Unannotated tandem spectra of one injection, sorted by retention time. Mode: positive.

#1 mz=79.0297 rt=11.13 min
W, below 10%: [66.0346]
M, 10-30%: [79.0295]
Vs, above 70% of base peak: [52.0190]

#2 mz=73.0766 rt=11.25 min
Vs, above 70% of base peak: [56.0502 73.0765]

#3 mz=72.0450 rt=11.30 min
W, below 10%: [53.0392 54.0346 56.0501 70.0657]
M, 10-30%: [55.0186]
S, 30-70%: [57.0580 72.0449]
Vs, above 70% of base peak: [55.0549]

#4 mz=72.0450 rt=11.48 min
W, below 10%: [53.0392 54.0346 56.0502 70.0655]
M, 10-30%: [55.0185]
S, 30-70%: [57.0580 72.0449]
Vs, above 70% of base peak: [55.0549]

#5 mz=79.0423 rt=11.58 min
W, below 10%: [66.0346]
M, 10-30%: [79.0422]
Vs, above 70% of base peak: [52.0189]

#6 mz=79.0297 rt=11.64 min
W, below 10%: [66.0345]
M, 10-30%: [79.0295]
Vs, above 70% of base peak: [52.0189]

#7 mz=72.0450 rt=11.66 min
W, below 10%: [53.0393 54.0346 56.0502 70.0657]
M, 10-30%: [55.0186]
S, 30-70%: [57.0580 72.0449]
Vs, above 70% of base peak: [55.0549]

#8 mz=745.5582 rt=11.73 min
W, below 10%: [91.0577 177.8004 225.1209 377.1743 385.7883 391.1775 633.4343]
M, 10-30%: [409.1818 521.3090]
Vs, above 70% of base peak: [745.5576]

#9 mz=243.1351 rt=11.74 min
W, below 10%: [122.0714]
M, 10-30%: [120.0558 179.0924]
S, 30-70%: [220.1193 243.1349]
Vs, above 70% of base peak: [161.0820 202.1087]

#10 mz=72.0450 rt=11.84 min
W, below 10%: [53.0393 54.0345 56.0501 70.0656]
M, 10-30%: [55.0186]
S, 30-70%: [57.0580 72.0449]
Vs, above 70% of base peak: [55.0549]

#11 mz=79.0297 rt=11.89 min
W, below 10%: [66.0344]
M, 10-30%: [79.0296]
Vs, above 70% of base peak: [52.0190]

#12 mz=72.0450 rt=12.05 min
W, below 10%: [53.0394 55.0186 56.0502 70.0658]
S, 30-70%: [57.0580 72.0449]
Vs, above 70% of base peak: [55.0550]

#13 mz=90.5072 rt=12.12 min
W, below 10%: [70.0658 72.0452]
Vs, above 70% of base peak: [72.0813]

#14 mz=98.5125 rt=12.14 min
W, below 10%: [55.0609 72.9378 74.9181]
S, 30-70%: [57.0455]
Vs, above 70% of base peak: [56.9654]

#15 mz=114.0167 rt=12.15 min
W, below 10%: [58.0658 68.0500 69.0705 79.0547 81.9958 90.0011 96.0810 99.0064 102.0107 108.9584 114.0167]
S, 30-70%: [90.9481 91.0009 100.0061]
Vs, above 70% of base peak: [72.9377]

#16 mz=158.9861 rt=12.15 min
W, below 10%: [55.9351 59.9309 82.0141 86.9931 100.0247 102.9706 105.0037 110.0089 118.9676 125.9862 128.9509 136.0078 143.9966 146.0296 151.0352]
M, 10-30%: [94.9439 135.9701 158.9860]
S, 30-70%: [76.9335 84.9601 128.0193]
Vs, above 70% of base peak: [117.9596]

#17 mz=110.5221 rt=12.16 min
W, below 10%: [72.9377 90.9480 99.0141]
M, 10-30%: [77.9992 96.0097 97.0098]
S, 30-70%: [88.0046]
Vs, above 70% of base peak: [87.0045]

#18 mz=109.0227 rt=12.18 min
W, below 10%: [70.9423 71.9410 74.9982 88.9528 109.0226]
M, 10-30%: [77.0015 95.0121 98.0137]
Vs, above 70% of base peak: [86.0068]

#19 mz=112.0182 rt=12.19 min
W, below 10%: [70.9423 77.0132 79.9970 88.0044 97.0096 101.0107 112.0182]
S, 30-70%: [98.0076]
Vs, above 70% of base peak: [89.0023]

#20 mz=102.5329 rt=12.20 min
W, below 10%: [70.0132 71.0956]
M, 10-30%: [88.0237]
S, 30-70%: [79.0184]
Vs, above 70% of base peak: [56.9655]

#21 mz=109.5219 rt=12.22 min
W, below 10%: [72.9376 86.0068 90.9480]
M, 10-30%: [77.9992 96.0096]
Vs, above 70% of base peak: [87.0044]

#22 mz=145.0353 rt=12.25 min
W, below 10%: [60.9872 78.9976 97.0080 145.0350]
M, 10-30%: [103.9559]
S, 30-70%: [62.9297 122.0193]
Vs, above 70% of base peak: [121.9663]

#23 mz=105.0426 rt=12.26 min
W, below 10%: [63.9291 72.0095 105.0450]
M, 10-30%: [81.0149 90.0199]
Vs, above 70% of base peak: [60.9584]

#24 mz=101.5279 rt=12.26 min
M, 10-30%: [70.0131 88.0235]
S, 30-70%: [79.0183]
Vs, above 70% of base peak: [56.9655]

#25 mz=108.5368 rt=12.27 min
W, below 10%: [56.9655 70.9423 85.0073 88.9529]
M, 10-30%: [77.0015 95.0120]
Vs, above 70% of base peak: [86.0068]

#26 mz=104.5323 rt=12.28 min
W, below 10%: [58.0659 60.0815 72.0095 97.0079]
M, 10-30%: [90.0200]
S, 30-70%: [81.0148]
Vs, above 70% of base peak: [60.9584]

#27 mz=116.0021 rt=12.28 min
W, below 10%: [51.9408 55.0549 57.9353 58.0658 59.0610 60.0450 68.9432 71.0497 72.9376 74.0242 88.0760 92.9993]
M, 10-30%: [67.9355 92.9483]
S, 30-70%: [56.9655 74.9381]
Vs, above 70% of base peak: [70.0657]

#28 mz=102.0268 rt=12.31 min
M, 10-30%: [70.0132 88.0235]
S, 30-70%: [79.0184]
Vs, above 70% of base peak: [56.9655]

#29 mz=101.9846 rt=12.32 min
M, 10-30%: [70.0131 88.0235]
S, 30-70%: [79.0183]
Vs, above 70% of base peak: [56.9655]

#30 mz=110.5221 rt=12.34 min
W, below 10%: [56.9655 60.0451 72.9376 88.0234 90.9480 97.0098 99.0138]
M, 10-30%: [77.9992 88.0046 96.0096]
Vs, above 70% of base peak: [87.0044]

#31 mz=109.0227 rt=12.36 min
W, below 10%: [56.9655 67.0548 70.9422 71.9409 74.9981 81.0701 109.0222]
M, 10-30%: [77.0015 95.0120 98.0138]
Vs, above 70% of base peak: [86.0067]

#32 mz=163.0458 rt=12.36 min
W, below 10%: [80.9455 84.9601 116.9663 122.0191 138.0341]
M, 10-30%: [139.9820]
S, 30-70%: [163.0456]
Vs, above 70% of base peak: [140.0296]

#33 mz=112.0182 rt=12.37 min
W, below 10%: [58.0339 59.9309 60.0450 70.0738 70.9423 70.9586 79.9971 86.0184 88.0047 88.9528 97.0101 112.0182]
M, 10-30%: [56.9655 68.0083 77.0133]
S, 30-70%: [98.0076]
Vs, above 70% of base peak: [89.0023]

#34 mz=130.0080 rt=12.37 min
W, below 10%: [59.0610 60.9583 60.9871 74.0240 84.0448 84.0811 102.0132 106.9634 124.9739 130.0076]
M, 10-30%: [78.9975]
S, 30-70%: [88.9529 120.0236]
Vs, above 70% of base peak: [97.0079]

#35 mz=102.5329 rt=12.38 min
M, 10-30%: [70.0131 88.0235]
S, 30-70%: [79.0184]
Vs, above 70% of base peak: [56.9655]

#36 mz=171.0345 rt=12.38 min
W, below 10%: [60.9583 72.0449 78.9975 89.0713 120.0237 124.9737 129.9791 130.0079 147.9896 148.0182]
M, 10-30%: [97.0079 106.9633]
Vs, above 70% of base peak: [88.9529]

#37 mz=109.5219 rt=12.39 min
W, below 10%: [72.9375 86.0067 90.9480]
M, 10-30%: [77.9992 96.0096]
Vs, above 70% of base peak: [87.0044]

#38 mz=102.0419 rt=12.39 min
W, below 10%: [70.9612]
M, 10-30%: [70.0130 88.0235]
S, 30-70%: [79.0183]
Vs, above 70% of base peak: [56.9655]

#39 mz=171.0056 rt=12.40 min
W, below 10%: [60.9583 72.0449 78.9974 89.0713 120.0236 124.9737 129.9790 130.0079 147.9895 148.0182]
M, 10-30%: [97.0079 106.9633]
Vs, above 70% of base peak: [88.9529]

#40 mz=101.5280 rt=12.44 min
M, 10-30%: [70.0131 88.0235]
S, 30-70%: [79.0183]
Vs, above 70% of base peak: [56.9655]

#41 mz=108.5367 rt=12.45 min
W, below 10%: [56.9655 67.0548 70.9424 77.0014]
M, 10-30%: [95.0120]
Vs, above 70% of base peak: [86.0068]

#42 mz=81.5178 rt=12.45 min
W, below 10%: [64.9533 71.9801 79.0184]
Vs, above 70% of base peak: [56.9655]

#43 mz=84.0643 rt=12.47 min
W, below 10%: [60.9584]
Vs, above 70% of base peak: [56.0502]

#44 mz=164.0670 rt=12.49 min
W, below 10%: [80.9454 81.9455 113.9639 116.9661 117.9661 120.1023 136.0764 139.0293 139.9820 140.9719 141.0334 141.0502]
M, 10-30%: [82.0142 84.9603 118.0350 123.0404 140.0295 140.9825]
S, 30-70%: [141.0246]
Vs, above 70% of base peak: [100.0247]

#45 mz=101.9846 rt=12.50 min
M, 10-30%: [70.0131 88.0235]
S, 30-70%: [79.0184]
Vs, above 70% of base peak: [56.9655]

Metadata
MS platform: Q Exactive Plus
Run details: extract: methanol/dichloromethane/ethyl acetate/acetonitrile 1:1:1:1; state: CA; method: C18 reverse phase, positive mode, Q Exactive Plus; setting: city: Ladera Ranch; material: backyard soil
Title: Universtiy of Oklahoma USA soils 2019
MassIVE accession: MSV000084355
